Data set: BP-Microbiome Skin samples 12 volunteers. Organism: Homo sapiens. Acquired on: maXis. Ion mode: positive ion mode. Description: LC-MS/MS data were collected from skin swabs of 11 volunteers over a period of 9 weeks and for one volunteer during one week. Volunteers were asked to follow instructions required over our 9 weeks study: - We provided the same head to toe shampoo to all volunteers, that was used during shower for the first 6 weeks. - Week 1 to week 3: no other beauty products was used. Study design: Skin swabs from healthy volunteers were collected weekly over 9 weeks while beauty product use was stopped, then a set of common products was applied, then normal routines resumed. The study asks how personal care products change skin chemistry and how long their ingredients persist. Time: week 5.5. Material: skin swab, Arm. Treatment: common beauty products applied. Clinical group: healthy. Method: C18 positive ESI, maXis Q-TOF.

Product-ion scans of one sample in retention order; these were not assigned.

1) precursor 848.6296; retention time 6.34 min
117.091: 58, 118.095: 28, 149.101: 29, 175.132: 39
225.160: 24, 227.121: 36, 231.157: 28, 233.175: 29
248.164: 27, 270.249: 36, 293.125: 26, 303.224: 28
338.931: 29, 360.113: 27, 365.132: 28, 381.296: 30
389.252: 31, 444.340: 27, 460.296: 34, 480.028: 24
489.359: 29, 501.240: 29, 502.255: 30, 502.267: 34
503.149: 48, 503.287: 25, 539.245: 39, 549.269: 32
589.290: 26, 604.296: 26, 623.093: 27, 630.064: 24
808.010: 44, 822.426: 35, 846.538: 28, 848.629: 100

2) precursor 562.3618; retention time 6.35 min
89.064: 15, 115.058: 15, 121.058: 15, 127.150: 15
133.090: 48, 134.093: 14, 155.100: 17, 165.087: 15
171.832: 14, 175.115: 16, 203.111: 14, 221.148: 18
227.226: 15, 232.137: 21, 271.115: 16, 276.151: 17
283.175: 16, 283.227: 14, 284.189: 14, 293.200: 15
346.194: 16, 350.907: 14, 353.250: 19, 372.170: 17
459.337: 14, 465.379: 46, 466.389: 33, 482.404: 100
482.476: 15, 483.406: 41, 484.437: 15, 495.000: 19
501.256: 16, 527.307: 23, 543.275: 14, 548.486: 14

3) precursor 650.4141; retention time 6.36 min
97.066: 14, 111.120: 11, 113.137: 14, 117.093: 12
125.134: 10, 133.087: 13, 177.113: 16, 184.076: 12
190.115: 13, 227.190: 10, 266.169: 11, 275.163: 12
290.097: 10, 293.214: 10, 295.694: 16, 303.172: 11
313.279: 11, 315.217: 12, 322.241: 12, 327.184: 13
339.165: 10, 339.220: 19, 343.227: 10, 371.226: 22
405.271: 11, 408.242: 11, 457.222: 10, 472.285: 13
553.423: 24, 570.458: 100, 571.462: 29, 572.461: 22
573.453: 11, 574.753: 11, 643.675: 16, 648.910: 10

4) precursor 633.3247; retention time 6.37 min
99.118: 4, 133.086: 3, 149.128: 4, 175.091: 4
186.113: 4, 200.156: 4, 207.146: 3, 211.081: 3
213.108: 4, 228.977: 4, 229.169: 3, 239.087: 4
243.153: 4, 278.179: 3, 280.115: 5, 353.261: 4
365.131: 3, 366.182: 5, 371.155: 3, 435.277: 4
436.161: 3, 438.368: 3, 447.110: 3, 469.342: 3
510.340: 4, 513.376: 14, 514.377: 13, 515.385: 6
517.090: 3, 553.378: 5, 553.424: 4, 575.340: 3
604.892: 3, 617.434: 4, 631.257: 5, 633.326: 100

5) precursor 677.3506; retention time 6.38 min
89.064: 6, 124.082: 5, 133.084: 5, 146.090: 6
161.132: 5, 177.113: 5, 185.084: 5, 247.206: 5
255.225: 4, 283.118: 5, 289.076: 4, 313.184: 5
316.305: 4, 327.141: 6, 371.196: 4, 391.723: 5
433.210: 4, 450.315: 5, 468.332: 5, 482.313: 4
501.260: 4, 504.291: 6, 514.383: 5, 531.249: 4
540.263: 5, 557.401: 19, 558.408: 11, 563.386: 4
569.015: 4, 571.061: 4, 573.653: 4, 576.423: 5
623.390: 5, 675.329: 4, 675.456: 4, 677.350: 100

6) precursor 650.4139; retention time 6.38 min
89.058: 18, 114.139: 20, 117.098: 22, 123.077: 19
133.086: 30, 177.111: 52, 191.068: 21, 221.134: 20
222.137: 18, 231.123: 16, 247.209: 19, 265.152: 21
325.181: 20, 327.191: 18, 331.209: 16, 337.115: 22
342.172: 20, 365.130: 18, 371.224: 62, 406.280: 16
407.310: 22, 429.321: 17, 440.239: 20, 481.305: 19
553.429: 36, 554.435: 28, 556.439: 18, 570.455: 100
570.534: 16, 571.459: 68, 572.446: 21, 583.287: 27
607.021: 21, 626.004: 18, 629.800: 16, 647.441: 17

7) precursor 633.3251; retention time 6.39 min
89.062: 5, 123.116: 5, 139.074: 4, 158.969: 4
199.970: 5, 239.083: 4, 239.149: 4, 247.228: 5
283.104: 8, 296.193: 4, 302.985: 4, 303.224: 5
309.183: 4, 315.182: 4, 333.231: 4, 337.200: 4
349.230: 4, 362.740: 5, 371.148: 4, 371.244: 4
373.284: 4, 389.217: 4, 425.319: 4, 437.187: 4
438.377: 4, 457.490: 4, 457.545: 4, 469.339: 4
513.369: 12, 514.373: 5, 524.269: 4, 529.376: 4
531.372: 4, 553.361: 5, 554.485: 4, 633.324: 100

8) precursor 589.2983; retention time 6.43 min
85.100: 7, 96.068: 11, 103.063: 8, 124.078: 17
133.092: 11, 134.093: 10, 177.109: 8, 207.175: 11
213.221: 10, 227.130: 9, 235.209: 7, 253.152: 10
257.245: 12, 288.154: 13, 293.180: 9, 310.197: 8
330.870: 9, 335.121: 7, 350.185: 7, 359.265: 11
377.281: 9, 400.164: 9, 445.271: 10, 495.385: 16
507.314: 10, 509.401: 13, 512.413: 20, 513.401: 16
539.282: 9, 539.357: 7, 567.059: 7, 573.301: 8
587.255: 7, 587.289: 8, 587.453: 8, 589.297: 100

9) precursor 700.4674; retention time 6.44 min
89.066: 57, 133.085: 45, 145.910: 46, 163.066: 60
177.111: 40, 179.115: 58, 227.196: 69, 232.122: 39
234.074: 48, 245.219: 39, 255.190: 45, 282.188: 43
285.181: 40, 295.687: 40, 334.117: 40, 335.176: 41
344.218: 44, 353.201: 41, 353.254: 43, 354.207: 48
397.263: 39, 418.788: 57, 428.765: 47, 501.140: 44
503.809: 40, 600.476: 73, 605.432: 60, 619.439: 100
620.419: 42, 633.326: 81, 691.957: 50, 691.991: 55
692.454: 58, 692.752: 42, 692.953: 78, 700.468: 86

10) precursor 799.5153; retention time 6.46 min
104.012: 30, 111.114: 33, 127.148: 27, 133.087: 52
154.094: 26, 161.119: 25, 177.109: 31, 189.133: 27
283.148: 26, 331.217: 29, 334.314: 29, 336.108: 27
346.187: 26, 368.170: 26, 393.346: 27, 417.317: 28
471.301: 27, 473.241: 29, 498.283: 27, 503.256: 31
526.335: 26, 531.377: 34, 537.213: 26, 560.418: 27
571.993: 27, 602.065: 33, 612.962: 27, 663.341: 26
679.345: 29, 702.460: 29, 702.539: 91, 702.630: 29
703.532: 100, 707.488: 29, 779.409: 37, 784.261: 26

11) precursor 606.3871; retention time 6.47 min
89.064: 21, 127.146: 24, 133.088: 50, 133.109: 24
151.106: 22, 164.108: 25, 175.099: 21, 177.114: 32
177.144: 32, 211.140: 21, 235.142: 25, 237.134: 28
247.206: 23, 271.267: 21, 276.094: 18, 281.067: 18
299.181: 19, 315.284: 20, 315.330: 24, 327.202: 29
368.178: 19, 395.185: 21, 420.739: 22, 457.315: 21
465.390: 20, 473.085: 26, 509.407: 35, 510.411: 25
526.434: 100, 527.436: 66, 528.447: 19, 529.441: 20
531.401: 26, 559.407: 31, 573.372: 25, 604.477: 18

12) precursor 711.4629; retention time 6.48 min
95.087: 19, 118.085: 17, 156.080: 17, 177.114: 33
179.128: 22, 184.106: 20, 205.120: 18, 211.200: 18
219.205: 19, 227.232: 16, 253.133: 17, 275.203: 17
309.190: 17, 313.297: 18, 315.287: 16, 349.188: 18
361.733: 16, 371.228: 19, 415.254: 23, 451.273: 20
469.210: 16, 494.142: 17, 510.255: 19, 544.378: 16
597.458: 32, 614.481: 100, 615.489: 51, 616.490: 34
619.439: 28, 653.034: 18, 655.424: 18, 672.409: 21
693.427: 16, 694.883: 17, 707.353: 21, 709.300: 17

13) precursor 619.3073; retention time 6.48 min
89.062: 52, 93.072: 46, 102.069: 58, 121.065: 57
142.102: 37, 181.081: 58, 227.193: 44, 229.207: 61
232.916: 50, 235.151: 42, 254.175: 49, 312.228: 47
321.238: 47, 336.947: 52, 339.250: 55, 349.146: 47
371.163: 38, 373.219: 38, 410.277: 40, 429.309: 44
487.242: 45, 495.203: 40, 510.260: 36, 530.118: 41
532.363: 36, 538.841: 47, 539.330: 48, 539.408: 42
542.905: 41, 545.060: 41, 556.983: 37, 583.360: 40
584.844: 66, 593.351: 52, 601.350: 40, 619.311: 100

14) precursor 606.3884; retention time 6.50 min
89.066: 28, 111.047: 24, 133.086: 61, 167.032: 26
168.110: 30, 177.116: 49, 183.220: 29, 198.929: 23
252.160: 23, 283.181: 26, 304.239: 25, 310.888: 29
315.277: 24, 335.200: 32, 335.252: 28, 339.217: 28
354.933: 25, 380.865: 29, 392.932: 25, 406.797: 26
471.227: 29, 505.296: 22, 509.396: 34, 510.397: 24
510.423: 26, 515.360: 31, 526.434: 100, 526.499: 24
527.432: 51, 531.385: 25, 549.904: 25, 569.462: 29
576.714: 25, 583.264: 28, 589.367: 23, 604.047: 24

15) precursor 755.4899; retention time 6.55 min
89.062: 29, 165.131: 34, 166.090: 37, 168.107: 29
175.097: 28, 177.122: 43, 181.127: 28, 193.098: 27
199.100: 34, 210.152: 35, 225.136: 31, 227.814: 26
256.232: 27, 271.258: 31, 288.150: 27, 307.267: 28
307.835: 29, 345.222: 35, 347.305: 25, 399.922: 26
403.156: 31, 411.905: 42, 459.266: 27, 462.858: 26
483.274: 30, 625.641: 37, 641.487: 26, 642.487: 24
658.504: 100, 659.507: 38, 660.513: 27, 719.470: 29
739.485: 27, 751.426: 36, 752.516: 34, 753.427: 28

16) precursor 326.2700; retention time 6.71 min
115.112: 16, 121.064: 29, 122.095: 28, 135.082: 32
135.126: 31, 151.108: 22, 162.199: 34, 183.102: 100
184.101: 21, 197.158: 42, 223.184: 27, 235.197: 26
248.245: 28, 287.203: 37, 291.314: 32, 302.132: 23
319.037: 9

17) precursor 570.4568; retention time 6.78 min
85.101: 15, 89.070: 18, 102.057: 16, 113.137: 17
125.143: 13, 133.089: 13, 135.112: 14, 153.092: 14
177.111: 25, 179.115: 14, 239.140: 12, 255.231: 11
265.029: 12, 265.162: 14, 273.224: 14, 283.261: 14
316.288: 11, 371.244: 11, 377.332: 16, 378.909: 18
422.519: 17, 424.253: 13, 443.122: 17, 487.367: 13
511.284: 11, 519.362: 12, 524.671: 17, 535.371: 16
536.306: 12, 552.413: 12, 553.428: 34, 554.445: 15
568.307: 11, 568.338: 12, 568.551: 14, 570.457: 100

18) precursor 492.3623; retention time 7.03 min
89.057: 37, 89.073: 44, 111.116: 34, 133.089: 30
135.114: 30, 142.095: 35, 144.074: 33, 151.100: 36
153.934: 43, 161.114: 38, 161.135: 28, 177.116: 76
212.154: 34, 257.204: 31, 261.131: 32, 265.165: 39
298.748: 36, 311.203: 34, 315.288: 31, 323.230: 29
342.767: 27, 351.705: 36, 381.304: 30, 384.245: 39
393.242: 61, 395.213: 35, 413.321: 52, 443.189: 27
445.305: 30, 455.337: 29, 457.243: 33, 483.853: 100
484.347: 91, 484.849: 28, 486.321: 34, 492.364: 65

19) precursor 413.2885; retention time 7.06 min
90.974: 19, 95.081: 19, 108.891: 11, 109.099: 15
111.047: 19, 129.056: 19, 147.120: 25, 152.163: 22
159.135: 13, 164.113: 20, 173.150: 17, 175.155: 13
205.191: 20, 213.166: 13, 215.179: 13, 229.157: 15
241.186: 13, 254.241: 20, 259.162: 15, 270.187: 15
283.827: 2, 289.137: 13, 296.183: 14, 301.013: 12
313.110: 22, 315.797: 8, 328.109: 15, 344.222: 15
353.261: 14, 353.329: 20, 367.324: 13, 395.352: 10
396.380: 13, 409.802: 12, 411.324: 9, 413.289: 100

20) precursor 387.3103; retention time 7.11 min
101.061: 52, 131.075: 52, 133.130: 6, 141.166: 44
144.076: 73, 161.011: 38, 166.093: 100, 201.142: 68
217.164: 55, 225.107: 45, 239.242: 56, 240.239: 37
247.178: 49, 259.194: 34, 263.082: 46, 281.181: 42
290.718: 61, 324.322: 55, 324.816: 17, 333.174: 53
345.241: 45, 365.848: 39, 369.358: 55, 370.341: 41
384.740: 19, 385.267: 37, 385.306: 46

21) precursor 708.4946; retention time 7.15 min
97.102: 30, 113.063: 21, 131.074: 29, 141.130: 28
183.050: 18, 202.953: 22, 229.145: 23, 311.284: 21
338.818: 18, 346.268: 20, 349.769: 18, 384.755: 19
410.668: 23, 415.285: 18, 416.303: 21, 445.448: 21
458.119: 22, 459.295: 18, 503.114: 20, 503.283: 22
504.336: 21, 529.290: 24, 569.263: 22, 571.176: 19
583.370: 18, 594.514: 21, 604.668: 19, 637.532: 18
675.475: 20, 684.453: 22, 704.533: 18, 705.359: 20
705.497: 28, 705.548: 21, 706.487: 19, 708.496: 100

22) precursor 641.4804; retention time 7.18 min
133.087: 43, 142.062: 28, 177.115: 24, 215.124: 23
221.137: 24, 225.163: 29, 229.178: 36, 239.165: 32
254.203: 28, 255.231: 100, 267.267: 35, 271.264: 22
309.211: 34, 312.305: 31, 314.202: 24, 327.199: 22
374.187: 41, 383.376: 26, 413.335: 36, 425.376: 23
433.314: 23, 435.341: 29, 454.340: 31, 457.337: 28
498.922: 28, 559.280: 29, 559.350: 36, 592.383: 24
605.431: 24, 623.426: 22, 624.475: 27, 626.850: 23
627.472: 29, 637.416: 24, 639.486: 29, 641.475: 94

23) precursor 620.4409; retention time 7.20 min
112.088: 20, 124.087: 13, 133.087: 11, 140.065: 10
156.092: 10, 179.105: 12, 197.119: 15, 199.139: 12
203.086: 12, 208.123: 14, 211.076: 12, 226.167: 15
230.185: 12, 238.130: 10, 242.212: 13, 254.143: 14
267.221: 13, 319.204: 14, 343.251: 11, 352.156: 13
367.099: 21, 373.203: 15, 391.275: 11, 419.269: 14
435.327: 12, 450.260: 11, 484.718: 10, 508.183: 11
511.032: 13, 523.424: 14, 533.226: 10, 540.439: 16
546.454: 19, 583.432: 15, 618.492: 12, 620.440: 100

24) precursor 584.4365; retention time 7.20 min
104.045: 18, 121.082: 17, 133.083: 17, 137.130: 19
146.102: 23, 166.090: 18, 174.106: 15, 177.112: 15
221.134: 20, 226.176: 16, 227.211: 16, 228.225: 17
253.162: 19, 273.132: 19, 287.166: 14, 290.243: 16
311.294: 15, 321.193: 17, 354.162: 19, 356.234: 15
398.278: 23, 437.225: 17, 447.136: 16, 494.491: 17
501.373: 100, 502.381: 64, 503.376: 20, 517.402: 20
549.395: 15, 565.408: 15, 567.433: 17, 568.447: 14
569.419: 14, 570.458: 16, 581.220: 14, 584.430: 39

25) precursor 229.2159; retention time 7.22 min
85.065: 52, 85.103: 37, 89.066: 65, 94.028: 41
97.102: 13, 98.101: 46, 103.074: 67, 141.832: 16
142.098: 19, 153.087: 33, 186.982: 77, 188.112: 63
213.111: 37, 229.219: 100

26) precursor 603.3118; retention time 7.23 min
89.064: 13, 134.148: 10, 140.067: 15, 149.055: 12
149.131: 11, 151.116: 19, 167.065: 10, 187.123: 10
194.122: 10, 195.066: 18, 227.172: 13, 251.040: 17
289.245: 14, 290.108: 11, 293.211: 15, 312.267: 10
323.059: 11, 337.100: 10, 355.222: 13, 355.274: 11
368.258: 9, 401.307: 11, 435.302: 10, 442.311: 12
464.318: 16, 479.332: 10, 484.372: 10, 515.256: 13
517.162: 20, 523.420: 16, 584.402: 12, 600.261: 12
600.485: 13, 601.320: 12, 601.397: 12, 603.312: 100

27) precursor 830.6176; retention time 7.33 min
99.080: 17, 113.132: 18, 158.964: 15, 173.079: 28
199.170: 14, 213.038: 14, 215.158: 16, 216.923: 18
225.184: 14, 227.199: 16, 293.217: 14, 315.200: 15
330.226: 14, 359.201: 15, 362.758: 13, 365.110: 14
372.305: 15, 413.217: 14, 414.107: 15, 419.802: 13
435.115: 14, 497.284: 14, 497.382: 16, 497.422: 15
498.363: 25, 499.392: 14, 500.299: 16, 510.345: 17
598.373: 15, 632.221: 28, 648.419: 15, 735.598: 21
781.685: 20, 815.576: 16, 826.993: 19, 830.607: 100

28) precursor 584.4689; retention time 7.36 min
89.064: 26, 118.100: 32, 125.132: 29, 133.089: 22
157.125: 22, 177.112: 30, 203.063: 25, 219.140: 23
221.154: 28, 230.103: 23, 242.939: 32, 279.201: 29
300.847: 35, 313.159: 32, 333.242: 19, 334.215: 20
339.213: 21, 346.361: 40, 358.715: 34, 373.349: 26
374.222: 31, 434.195: 28, 436.356: 21, 441.312: 21
445.322: 25, 459.332: 20, 460.799: 20, 466.325: 22
468.784: 33, 547.379: 23, 548.114: 36, 548.409: 24
566.103: 25, 568.447: 34, 582.433: 29, 584.464: 100

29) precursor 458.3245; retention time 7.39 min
85.100: 33, 97.104: 32, 125.085: 36, 133.085: 100
144.076: 48, 145.056: 38, 166.106: 41, 177.110: 34
185.073: 41, 188.114: 39, 203.185: 42, 206.911: 40
210.117: 36, 219.169: 31, 221.140: 33, 232.133: 59
239.180: 36, 252.166: 41, 287.179: 35, 299.249: 41
303.816: 31, 311.208: 40, 315.246: 33, 329.695: 32
339.319: 36, 340.705: 45, 340.738: 33, 341.204: 38
351.195: 52, 372.232: 39, 377.212: 62, 437.240: 32
446.833: 37, 447.346: 36, 449.311: 67, 450.298: 35

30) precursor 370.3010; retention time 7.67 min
99.082: 23, 129.056: 16, 142.086: 14, 176.975: 18
178.844: 18, 178.961: 19, 183.013: 13, 230.997: 24
233.186: 18, 262.260: 14, 267.784: 14, 268.264: 29
274.257: 18, 313.216: 22, 321.357: 7, 324.332: 15
325.324: 12, 353.781: 3, 355.083: 23, 368.289: 16
368.437: 19, 370.297: 100

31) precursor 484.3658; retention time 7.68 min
87.044: 39, 89.059: 77, 102.070: 48, 133.088: 100
140.067: 42, 144.076: 62, 177.112: 83, 188.105: 89
189.015: 40, 199.127: 57, 208.143: 59, 215.106: 41
243.154: 40, 289.164: 43, 295.192: 45, 298.181: 43
300.287: 41, 309.229: 40, 315.232: 43, 337.250: 46
342.189: 45, 362.218: 56, 362.727: 52, 363.736: 45
371.236: 99, 372.233: 44, 373.213: 78, 373.711: 43
397.249: 46, 467.345: 39, 475.855: 82, 476.349: 52
476.849: 90, 478.327: 64, 481.269: 59, 482.372: 43

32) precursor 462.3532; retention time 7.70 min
81.034: 46, 87.044: 40, 89.063: 50, 113.132: 41
129.097: 55, 133.089: 78, 155.101: 54, 167.140: 42
177.109: 96, 178.122: 45, 183.015: 54, 183.123: 48
191.169: 46, 199.125: 41, 201.994: 56, 232.131: 100
233.138: 51, 252.169: 41, 255.260: 44, 265.171: 42
265.194: 48, 283.171: 44, 298.177: 65, 313.283: 44
334.768: 42, 335.265: 89, 340.207: 44, 340.724: 49
351.202: 75, 368.342: 48, 445.733: 51, 453.838: 94
454.018: 46, 454.337: 83, 454.838: 78, 456.320: 83

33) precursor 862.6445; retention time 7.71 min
89.060: 20, 111.082: 7, 113.135: 6, 115.075: 7
125.030: 7, 131.076: 10, 133.085: 22, 134.093: 7
155.177: 8, 156.105: 8, 161.114: 8, 175.099: 13
177.118: 10, 200.176: 8, 211.240: 13, 216.105: 6
221.151: 11, 223.154: 9, 255.261: 8, 271.925: 6
359.178: 7, 360.932: 7, 435.352: 8, 503.256: 7
511.226: 6, 529.331: 6, 533.047: 6, 591.362: 10
785.487: 7, 820.603: 6, 825.068: 7, 844.609: 6
860.501: 6, 860.638: 7, 861.055: 6, 862.645: 100

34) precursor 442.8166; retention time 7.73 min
89.060: 27, 90.061: 25, 99.120: 28, 117.089: 31
124.076: 27, 127.150: 27, 133.086: 75, 155.101: 31
174.852: 23, 177.111: 24, 179.121: 30, 186.162: 24
188.103: 32, 199.125: 37, 211.246: 28, 215.127: 36
217.073: 26, 221.140: 32, 276.147: 27, 282.225: 35
295.264: 36, 299.342: 37, 311.224: 27, 315.740: 25
318.708: 32, 319.702: 44, 326.707: 39, 329.185: 100
337.181: 24, 419.212: 26, 423.820: 34, 427.318: 28
432.325: 51, 433.322: 26, 434.312: 86, 442.822: 29

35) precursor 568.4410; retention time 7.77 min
87.046: 20, 95.081: 25, 99.117: 25, 101.057: 26
121.085: 23, 133.087: 24, 135.108: 24, 149.133: 18
173.155: 19, 189.116: 33, 209.109: 23, 219.125: 20
223.089: 20, 227.241: 24, 241.140: 18, 263.239: 24
274.181: 23, 275.767: 21, 312.291: 24, 333.849: 22
342.321: 25, 343.304: 22, 351.258: 20, 367.242: 23
368.291: 30, 370.290: 19, 419.248: 25, 425.134: 26
480.290: 22, 514.129: 24, 549.395: 30, 551.419: 23
563.373: 33, 565.366: 23, 566.453: 23, 568.439: 100

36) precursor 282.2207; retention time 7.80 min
109.107: 27, 178.167: 24, 184.870: 8, 184.889: 18
207.212: 21, 210.126: 20, 242.249: 28, 255.060: 14
256.974: 7, 282.220: 100

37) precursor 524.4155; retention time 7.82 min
75.007: 39, 83.085: 33, 103.037: 32, 111.043: 43
113.135: 42, 117.095: 45, 121.100: 30, 133.084: 47
140.074: 30, 168.041: 39, 173.125: 55, 175.123: 30
183.212: 35, 183.238: 52, 184.214: 45, 199.089: 42
205.188: 39, 207.123: 33, 223.071: 43, 227.248: 34
252.144: 37, 270.157: 30, 297.091: 34, 297.149: 48
297.248: 42, 299.288: 31, 306.811: 32, 326.186: 48
328.196: 33, 360.242: 49, 455.231: 30, 483.340: 40
507.398: 54, 507.415: 58, 522.341: 51, 524.419: 100

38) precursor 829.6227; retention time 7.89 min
101.098: 22, 114.961: 6, 115.076: 6, 115.112: 61
117.092: 22, 159.138: 15, 164.809: 6, 167.096: 6
173.153: 100, 173.192: 6, 174.158: 7, 175.129: 6
177.147: 7, 181.084: 6, 182.075: 5, 189.150: 6
191.161: 11, 201.113: 12, 231.197: 36, 232.196: 7
233.177: 11, 233.214: 6, 249.203: 15, 271.171: 5
275.242: 6, 289.232: 9, 299.256: 6, 347.276: 5
348.288: 9, 357.222: 6, 365.293: 5, 408.304: 6
509.355: 8, 716.274: 7, 827.708: 7, 829.621: 18

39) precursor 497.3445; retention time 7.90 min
81.013: 8, 127.076: 7, 133.084: 13, 134.100: 5
168.041: 9, 177.131: 7, 184.074: 6, 186.015: 5
195.126: 6, 197.125: 5, 206.126: 6, 221.149: 7
239.146: 5, 267.208: 8, 274.857: 6, 283.181: 7
283.259: 14, 284.263: 9, 285.101: 6, 285.184: 8
319.218: 6, 319.922: 6, 326.290: 5, 339.327: 6
437.304: 7, 450.340: 8, 457.333: 7, 475.379: 5
477.380: 5, 479.403: 6, 485.427: 9, 489.522: 5
494.420: 8, 495.329: 5, 495.412: 6, 497.346: 100

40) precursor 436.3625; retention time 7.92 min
81.068: 51, 87.044: 100, 89.060: 30, 105.091: 28
115.113: 57, 116.118: 33, 117.090: 29, 133.089: 35
136.976: 45, 139.083: 39, 149.126: 43, 163.002: 27
175.105: 31, 191.123: 39, 214.161: 43, 237.148: 46
247.175: 28, 250.188: 35, 254.042: 37, 268.321: 33
271.260: 51, 273.165: 34, 280.215: 28, 301.206: 34
311.217: 28, 365.122: 30, 387.259: 27, 390.198: 31
393.319: 35, 401.243: 34, 401.335: 29, 417.301: 27
419.332: 29, 419.396: 26, 420.371: 47, 436.366: 82
